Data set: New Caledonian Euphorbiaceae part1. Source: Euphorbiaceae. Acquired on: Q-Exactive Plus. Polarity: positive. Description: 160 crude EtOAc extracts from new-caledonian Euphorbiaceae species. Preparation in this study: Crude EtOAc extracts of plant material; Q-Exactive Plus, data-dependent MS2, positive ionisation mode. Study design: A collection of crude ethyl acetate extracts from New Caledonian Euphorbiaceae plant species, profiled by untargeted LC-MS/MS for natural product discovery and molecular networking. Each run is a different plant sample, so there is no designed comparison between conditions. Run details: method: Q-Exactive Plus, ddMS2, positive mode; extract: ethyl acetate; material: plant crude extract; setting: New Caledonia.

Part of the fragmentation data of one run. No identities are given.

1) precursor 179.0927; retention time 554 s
msms <- data.frame(mz_values = c(137.082, 95.061, 56.014, 179.094, 97.040, 110.071, 136.087, 161.082, 138.102, 68.050, 162.103, 97.076, 105.070, 120.056),
  intensity_values = c(100, 24, 17, 12, 11, 6, 6, 5, 4, 4, 4, 4, 4, 4))

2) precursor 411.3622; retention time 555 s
msms <- data.frame(mz_values = c(411.362, 81.070, 95.086, 107.049, 157.101, 109.101, 69.070, 163.148, 85.102, 107.086, 71.086, 121.101, 57.070, 97.101),
  intensity_values = c(100, 64, 13, 12, 10, 9, 8, 8, 7, 7, 7, 7, 6, 6))

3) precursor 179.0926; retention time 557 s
msms <- data.frame(mz_values = c(137.082, 95.061, 56.014, 97.040, 179.094, 136.087, 138.102, 162.102, 161.082, 110.071, 120.056, 97.076, 68.050, 105.070),
  intensity_values = c(100, 28, 25, 18, 16, 10, 8, 8, 7, 7, 7, 6, 6, 4))

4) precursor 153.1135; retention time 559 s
msms <- data.frame(mz_values = c(153.113, 112.087, 136.087, 111.092, 95.061, 64.035, 110.072, 111.080, 70.066, 68.050, 85.077, 59.061, 71.061, 109.076),
  intensity_values = c(100, 85, 64, 36, 29, 24, 22, 17, 16, 15, 14, 13, 12, 10))

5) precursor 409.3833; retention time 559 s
msms <- data.frame(mz_values = c(81.070, 95.086, 109.101, 69.070, 123.117, 121.101, 107.086, 149.132, 137.133, 133.101, 83.086, 135.117, 161.132, 189.164),
  intensity_values = c(100, 98, 97, 51, 47, 44, 38, 35, 34, 30, 29, 28, 27, 27))

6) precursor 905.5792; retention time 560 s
msms <- data.frame(mz_values = c(627.281, 567.260, 626.274, 628.285, 568.264, 595.256, 493.223, 596.259, 507.240, 494.231, 566.251, 553.242, 535.232, 609.270),
  intensity_values = c(100, 89, 30, 24, 21, 19, 7, 6, 6, 4, 4, 4, 3, 3))

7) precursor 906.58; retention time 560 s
msms <- data.frame(mz_values = c(627.281, 567.260, 628.285, 568.264, 626.274, 595.256, 596.259, 494.230, 629.288, 569.267, 493.224, 507.239, 535.233, 508.244),
  intensity_values = c(100, 91, 58, 52, 24, 18, 11, 7, 7, 7, 6, 6, 4, 3))

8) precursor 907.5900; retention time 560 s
msms <- data.frame(mz_values = c(628.285, 568.265, 627.281, 567.261, 629.289, 569.268, 596.260, 626.274, 595.256, 494.228, 597.264, 508.244, 495.234, 493.225),
  intensity_values = c(100, 91, 73, 52, 32, 27, 18, 12, 10, 8, 8, 6, 6, 5))

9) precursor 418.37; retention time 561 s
msms <- data.frame(mz_values = c(151.075, 150.067, 152.079, 191.106, 192.110, 153.080, 418.371, 57.071, 178.094, 193.113, 71.086, 177.091, 163.075, 164.080),
  intensity_values = c(100, 73, 58, 35, 32, 10, 9, 7, 7, 6, 6, 6, 5, 5))

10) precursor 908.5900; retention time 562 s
msms <- data.frame(mz_values = c(629.287, 628.283, 568.263, 569.267, 627.279, 567.261, 630.291, 570.271, 596.258, 597.261, 495.231, 598.269, 494.226, 508.245),
  intensity_values = c(100, 97, 90, 79, 39, 30, 28, 21, 17, 17, 9, 8, 8, 7))

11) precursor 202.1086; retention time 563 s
msms <- data.frame(mz_values = c(161.082, 120.056, 202.109, 179.092, 162.086, 93.045, 79.029, 134.071, 119.060, 121.063, 145.101, 159.117),
  intensity_values = c(100, 15, 10, 6, 5, 4, 4, 4, 3, 3, 2, 2))

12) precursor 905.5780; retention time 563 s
msms <- data.frame(mz_values = c(627.281, 567.260, 626.273, 628.284, 568.263, 595.255, 493.222, 596.259, 507.240, 566.249, 494.228, 553.244, 535.233, 554.250),
  intensity_values = c(100, 89, 29, 21, 21, 19, 7, 6, 5, 5, 4, 4, 3, 3))

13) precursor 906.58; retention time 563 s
msms <- data.frame(mz_values = c(627.280, 567.260, 628.284, 568.263, 626.273, 595.255, 596.259, 629.286, 493.223, 494.228, 569.266, 507.239, 535.234, 495.238),
  intensity_values = c(100, 92, 58, 53, 24, 18, 13, 8, 8, 7, 7, 6, 4, 3))

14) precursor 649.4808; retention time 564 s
msms <- data.frame(mz_values = c(468.357, 649.479, 204.112, 469.360, 243.099, 147.042, 81.070, 257.113, 81.031, 200.081, 121.101, 271.130, 185.057, 355.224),
  intensity_values = c(100, 73, 57, 17, 10, 8, 5, 5, 4, 4, 4, 3, 3, 3))

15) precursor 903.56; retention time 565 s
msms <- data.frame(mz_values = c(538.257, 565.245, 503.244, 537.250, 521.256, 547.234, 504.248, 539.262, 566.247, 607.256, 625.268, 493.256, 465.229, 581.278),
  intensity_values = c(100, 79, 70, 68, 39, 25, 19, 19, 18, 16, 12, 12, 12, 11))

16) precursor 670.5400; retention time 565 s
msms <- data.frame(mz_values = c(165.091, 181.122, 111.044, 203.106, 217.122, 163.112, 95.086, 166.094, 57.070, 177.091, 205.122, 135.118, 81.070, 107.086),
  intensity_values = c(100, 21, 11, 11, 8, 6, 4, 4, 4, 4, 3, 3, 2, 2))

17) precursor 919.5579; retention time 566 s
msms <- data.frame(mz_values = c(581.239, 641.260, 593.239, 623.250, 563.229, 535.235, 582.242, 595.255, 642.262, 640.249, 594.242, 567.263, 624.253, 566.256),
  intensity_values = c(100, 61, 47, 39, 24, 22, 21, 19, 13, 13, 11, 11, 10, 8))

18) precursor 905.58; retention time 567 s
msms <- data.frame(mz_values = c(567.259, 627.281, 538.255, 539.260, 566.249, 504.248, 626.273, 537.250, 565.245, 522.259, 503.244, 595.255, 568.263, 521.255),
  intensity_values = c(100, 74, 72, 63, 43, 42, 31, 26, 25, 24, 24, 21, 20, 17))

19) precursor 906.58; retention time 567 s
msms <- data.frame(mz_values = c(567.259, 627.280, 568.263, 628.284, 539.259, 626.272, 538.255, 595.254, 540.263, 566.248, 505.253, 504.248, 535.232, 596.259),
  intensity_values = c(100, 76, 52, 37, 27, 23, 22, 18, 17, 16, 14, 11, 8, 8))

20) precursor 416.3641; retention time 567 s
msms <- data.frame(mz_values = c(151.075, 150.067, 191.107, 416.364, 177.091, 152.079, 57.071, 163.075, 71.086, 192.110, 149.097, 135.081, 205.122, 85.102),
  intensity_values = c(100, 56, 35, 13, 10, 9, 8, 8, 7, 4, 4, 4, 3, 3))

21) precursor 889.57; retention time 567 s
msms <- data.frame(mz_values = c(532.242, 531.240, 560.237, 516.247, 592.264, 533.245, 504.248, 550.253, 486.238, 559.234, 503.244, 515.243, 561.241, 549.248),
  intensity_values = c(100, 51, 51, 34, 33, 32, 31, 28, 26, 26, 21, 21, 20, 19))

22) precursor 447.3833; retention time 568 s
msms <- data.frame(mz_values = c(165.091, 135.080, 163.075, 181.086, 57.071, 107.086, 71.086, 166.095, 69.070, 83.086, 205.122, 81.070, 139.075, 177.091),
  intensity_values = c(100, 43, 36, 11, 8, 8, 7, 7, 6, 6, 6, 5, 5, 5))

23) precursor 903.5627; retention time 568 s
msms <- data.frame(mz_values = c(538.258, 503.245, 537.251, 565.246, 521.255, 547.234, 566.249, 504.248, 539.261, 493.263, 607.256, 465.229, 466.236, 522.260),
  intensity_values = c(100, 73, 70, 69, 41, 22, 20, 20, 18, 14, 13, 11, 10, 10))

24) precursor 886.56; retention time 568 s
msms <- data.frame(mz_values = c(531.240, 559.234, 503.245, 591.261, 515.245, 549.250, 485.234, 609.272, 521.260, 547.234, 475.211, 548.241, 541.224, 459.216),
  intensity_values = c(100, 52, 35, 35, 32, 25, 22, 12, 12, 11, 10, 10, 8, 7))

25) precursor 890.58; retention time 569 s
msms <- data.frame(mz_values = c(532.242, 533.246, 561.240, 560.237, 531.239, 516.247, 593.267, 504.248, 517.250, 592.264, 486.238, 505.251, 550.253, 551.256),
  intensity_values = c(100, 86, 50, 44, 34, 34, 33, 32, 31, 28, 27, 27, 26, 26))

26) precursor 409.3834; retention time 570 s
msms <- data.frame(mz_values = c(95.086, 109.102, 137.132, 81.070, 123.117, 121.101, 149.133, 69.071, 231.211, 83.086, 135.117, 107.086, 133.101, 163.148),
  intensity_values = c(100, 62, 59, 48, 38, 35, 28, 27, 25, 25, 25, 20, 16, 16))

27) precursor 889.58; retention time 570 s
msms <- data.frame(mz_values = c(532.243, 531.240, 560.238, 516.248, 504.248, 533.246, 592.264, 550.253, 559.234, 486.240, 503.244, 515.244, 549.248, 485.233),
  intensity_values = c(100, 54, 53, 33, 32, 31, 30, 28, 26, 23, 21, 21, 18, 18))

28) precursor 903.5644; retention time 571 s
msms <- data.frame(mz_values = c(538.257, 565.245, 503.244, 537.250, 521.255, 547.233, 566.248, 504.248, 539.261, 607.255, 493.265, 465.228, 466.235, 522.260),
  intensity_values = c(100, 72, 72, 66, 40, 24, 23, 22, 18, 17, 13, 11, 11, 9))

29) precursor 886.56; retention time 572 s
msms <- data.frame(mz_values = c(531.239, 559.234, 503.244, 591.260, 515.244, 549.249, 485.233, 609.270, 521.259, 547.233, 475.210, 548.240, 541.223, 459.216),
  intensity_values = c(100, 52, 35, 33, 32, 24, 22, 13, 11, 10, 10, 9, 8, 7))

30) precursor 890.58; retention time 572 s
msms <- data.frame(mz_values = c(532.243, 533.246, 560.238, 561.241, 531.240, 516.248, 504.248, 593.267, 517.252, 505.252, 592.264, 550.253, 486.239, 551.258),
  intensity_values = c(100, 94, 50, 50, 35, 34, 33, 32, 31, 30, 29, 28, 26, 24))

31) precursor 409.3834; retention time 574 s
msms <- data.frame(mz_values = c(95.086, 137.133, 81.071, 109.102, 123.117, 121.101, 107.086, 135.117, 149.133, 69.071, 163.149, 231.211, 83.086, 133.101),
  intensity_values = c(100, 75, 59, 57, 34, 33, 26, 26, 25, 24, 16, 15, 15, 13))

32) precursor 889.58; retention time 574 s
msms <- data.frame(mz_values = c(532.242, 531.239, 560.237, 516.247, 504.247, 592.263, 533.246, 559.234, 550.253, 486.240, 515.243, 503.244, 549.247, 485.233),
  intensity_values = c(100, 57, 53, 35, 34, 33, 31, 29, 28, 23, 23, 21, 19, 18))

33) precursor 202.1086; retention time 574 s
msms <- data.frame(mz_values = c(161.082, 120.056, 202.109, 179.092, 162.087, 79.029, 93.045, 121.063, 159.117, 175.097, 134.071, 145.101, 119.061, 95.061),
  intensity_values = c(100, 15, 11, 6, 5, 5, 4, 3, 3, 3, 3, 2, 2, 2))

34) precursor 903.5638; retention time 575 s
msms <- data.frame(mz_values = c(538.257, 565.249, 537.251, 503.245, 521.256, 547.233, 566.254, 625.260, 607.256, 539.262, 504.249, 548.238, 493.267, 465.228),
  intensity_values = c(100, 79, 75, 69, 43, 29, 24, 22, 21, 18, 15, 15, 14, 13))

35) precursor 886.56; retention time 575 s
msms <- data.frame(mz_values = c(531.239, 559.234, 591.260, 503.244, 515.244, 549.249, 485.234, 609.270, 521.259, 475.210, 541.223, 548.241, 547.233, 459.216),
  intensity_values = c(100, 53, 34, 33, 32, 24, 22, 14, 12, 9, 9, 9, 8, 7))

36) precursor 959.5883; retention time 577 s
msms <- data.frame(mz_values = c(681.292, 621.271, 680.284, 682.295, 579.261, 622.274, 103.039, 606.247, 547.234, 607.254, 519.240, 580.265, 548.240, 578.255),
  intensity_values = c(100, 90, 32, 27, 27, 22, 18, 14, 12, 10, 10, 7, 7, 4))

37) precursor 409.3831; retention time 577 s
msms <- data.frame(mz_values = c(95.086, 137.132, 81.070, 109.101, 123.117, 121.101, 135.117, 149.132, 63.937, 107.086, 69.070, 161.132, 163.148, 147.117),
  intensity_values = c(100, 78, 55, 47, 30, 26, 23, 20, 18, 18, 16, 14, 13, 13))

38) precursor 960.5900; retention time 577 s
msms <- data.frame(mz_values = c(681.291, 621.271, 682.294, 622.273, 680.284, 579.260, 103.039, 580.264, 606.247, 547.232, 607.253, 519.239, 548.239, 683.297),
  intensity_values = c(100, 82, 59, 52, 27, 26, 24, 16, 15, 13, 12, 10, 10, 8))

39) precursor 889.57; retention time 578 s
msms <- data.frame(mz_values = c(532.241, 531.238, 560.236, 516.246, 533.245, 592.263, 504.247, 550.252, 559.233, 515.242, 503.242, 486.239, 485.233, 561.240),
  intensity_values = c(100, 54, 52, 36, 34, 33, 30, 27, 27, 21, 20, 20, 17, 16))

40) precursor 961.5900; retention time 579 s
msms <- data.frame(mz_values = c(682.294, 622.274, 681.289, 621.270, 683.296, 103.039, 623.276, 580.263, 607.251, 579.261, 548.237, 608.258, 680.281, 520.242),
  intensity_values = c(100, 85, 59, 41, 34, 29, 27, 26, 19, 14, 14, 12, 12, 10))

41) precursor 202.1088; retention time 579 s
msms <- data.frame(mz_values = c(161.082, 202.109, 120.056, 179.092, 93.045, 79.030, 162.088, 121.064, 134.071, 145.101, 119.061, 175.098),
  intensity_values = c(100, 14, 13, 9, 6, 6, 6, 5, 5, 4, 2, 2))

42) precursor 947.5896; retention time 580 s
msms <- data.frame(mz_values = c(669.291, 609.271, 668.283, 670.294, 610.273, 595.255, 535.235, 567.260, 536.237, 507.239, 549.251, 596.262, 568.267, 651.280),
  intensity_values = c(100, 99, 28, 23, 23, 16, 15, 12, 9, 6, 5, 5, 4, 4))

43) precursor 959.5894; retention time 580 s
msms <- data.frame(mz_values = c(681.291, 621.271, 680.284, 579.260, 682.295, 622.273, 103.039, 547.233, 519.239, 606.247, 580.265, 607.253, 548.240, 620.261),
  intensity_values = c(100, 92, 33, 32, 27, 24, 17, 14, 11, 11, 9, 9, 7, 4))

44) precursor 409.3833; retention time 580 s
msms <- data.frame(mz_values = c(95.086, 137.132, 109.101, 81.070, 123.117, 121.101, 135.117, 107.086, 149.132, 231.211, 69.070, 161.132, 163.148, 147.117),
  intensity_values = c(100, 67, 59, 53, 35, 32, 28, 24, 22, 20, 18, 16, 15, 14))

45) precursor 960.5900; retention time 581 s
msms <- data.frame(mz_values = c(681.291, 621.270, 682.294, 622.274, 579.260, 680.283, 103.039, 580.264, 519.238, 547.234, 606.246, 607.252, 548.239, 683.292),
  intensity_values = c(100, 93, 64, 57, 31, 26, 21, 19, 14, 13, 12, 12, 10, 9))

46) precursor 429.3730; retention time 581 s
msms <- data.frame(mz_values = c(165.091, 57.071, 205.122, 163.112, 191.107, 177.091, 164.083, 71.086, 149.096, 85.102, 95.086, 166.094, 175.112, 219.138),
  intensity_values = c(100, 16, 14, 13, 13, 12, 12, 12, 10, 8, 6, 6, 6, 5))

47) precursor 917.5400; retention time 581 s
msms <- data.frame(mz_values = c(474.205, 533.217, 506.231, 475.210, 534.223, 561.253, 519.194, 487.214, 547.234, 473.195, 649.264, 507.235, 538.257, 589.245),
  intensity_values = c(100, 62, 54, 38, 30, 29, 19, 19, 18, 17, 14, 13, 12, 12))

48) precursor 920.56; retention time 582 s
msms <- data.frame(mz_values = c(563.229, 564.232, 554.251, 553.246, 519.240, 581.239, 623.251, 591.224, 535.235, 517.224, 547.232, 537.250, 582.243, 592.227),
  intensity_values = c(100, 57, 40, 28, 27, 26, 24, 24, 22, 19, 18, 17, 16, 16))

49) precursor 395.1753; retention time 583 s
msms <- data.frame(mz_values = c(98.097, 311.117, 182.154, 312.120, 99.100, 81.070, 95.086, 145.101, 69.070, 159.117, 57.070, 395.175, 147.117),
  intensity_values = c(100, 53, 15, 6, 5, 5, 4, 4, 4, 3, 3, 3, 3))

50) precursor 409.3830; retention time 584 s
msms <- data.frame(mz_values = c(95.086, 109.101, 137.132, 81.070, 123.117, 121.101, 149.132, 231.211, 107.086, 135.117, 69.070, 271.242, 93.070, 133.101),
  intensity_values = c(100, 67, 64, 59, 36, 34, 31, 26, 25, 25, 18, 17, 15, 15))

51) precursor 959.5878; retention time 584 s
msms <- data.frame(mz_values = c(621.271, 681.292, 579.262, 680.284, 622.274, 682.294, 547.234, 103.039, 606.248, 580.266, 519.239, 607.251, 548.239, 81.070),
  intensity_values = c(100, 85, 29, 27, 25, 19, 13, 11, 11, 10, 9, 9, 7, 5))

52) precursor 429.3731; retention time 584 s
msms <- data.frame(mz_values = c(165.091, 57.071, 163.112, 71.086, 177.091, 205.122, 191.107, 164.083, 149.096, 85.102, 81.070, 95.086, 166.094, 83.086),
  intensity_values = c(100, 17, 15, 15, 13, 13, 12, 11, 10, 7, 7, 7, 5, 4))

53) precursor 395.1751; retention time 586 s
msms <- data.frame(mz_values = c(98.097, 311.117, 182.154, 312.120, 63.971, 95.086, 63.975, 57.071, 81.070, 145.101, 99.100, 159.117, 109.101, 395.172),
  intensity_values = c(100, 53, 17, 6, 6, 5, 5, 4, 4, 4, 4, 3, 3, 3))

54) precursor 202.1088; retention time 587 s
msms <- data.frame(mz_values = c(161.082, 120.056, 202.109, 162.087, 93.045, 179.093, 79.029, 145.101, 159.116, 121.063, 134.071),
  intensity_values = c(100, 14, 12, 8, 5, 5, 5, 4, 4, 4, 3))

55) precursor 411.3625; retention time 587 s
msms <- data.frame(mz_values = c(411.362, 81.070, 83.086, 95.086, 69.070, 109.101, 107.049, 57.070, 157.101, 107.086, 97.065, 135.117, 93.070, 121.101),
  intensity_values = c(100, 67, 25, 19, 16, 11, 11, 11, 11, 10, 9, 9, 8, 8))

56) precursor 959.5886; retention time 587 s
msms <- data.frame(mz_values = c(621.270, 681.291, 579.260, 680.284, 622.273, 682.294, 547.234, 519.238, 606.247, 580.264, 103.039, 607.256, 548.239, 549.247),
  intensity_values = c(100, 78, 31, 29, 26, 18, 15, 13, 10, 9, 9, 8, 7, 5))

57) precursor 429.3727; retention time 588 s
msms <- data.frame(mz_values = c(165.091, 163.112, 57.071, 191.107, 71.086, 205.122, 177.091, 164.084, 166.094, 149.096, 95.086, 311.294, 85.102, 175.112),
  intensity_values = c(100, 16, 15, 14, 12, 12, 11, 11, 8, 8, 7, 7, 6, 5))

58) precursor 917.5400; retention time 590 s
msms <- data.frame(mz_values = c(561.213, 589.208, 515.208, 545.219, 562.216, 533.218, 621.235, 571.196, 590.210, 534.223, 543.206, 579.223, 551.230, 487.213),
  intensity_values = c(100, 31, 26, 24, 23, 20, 14, 9, 8, 7, 7, 6, 6, 6))

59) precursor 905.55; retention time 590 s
msms <- data.frame(mz_values = c(549.213, 577.208, 533.218, 609.234, 550.217, 521.217, 503.205, 548.238, 567.223, 532.247, 547.236, 576.231, 566.243, 578.208),
  intensity_values = c(100, 26, 23, 22, 22, 18, 16, 16, 11, 9, 8, 7, 7, 6))

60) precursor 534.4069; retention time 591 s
msms <- data.frame(mz_values = c(269.116, 253.086, 268.109, 254.091, 534.409, 270.119, 251.106, 223.111, 95.086, 225.090),
  intensity_values = c(100, 78, 67, 20, 12, 10, 7, 5, 5, 3))
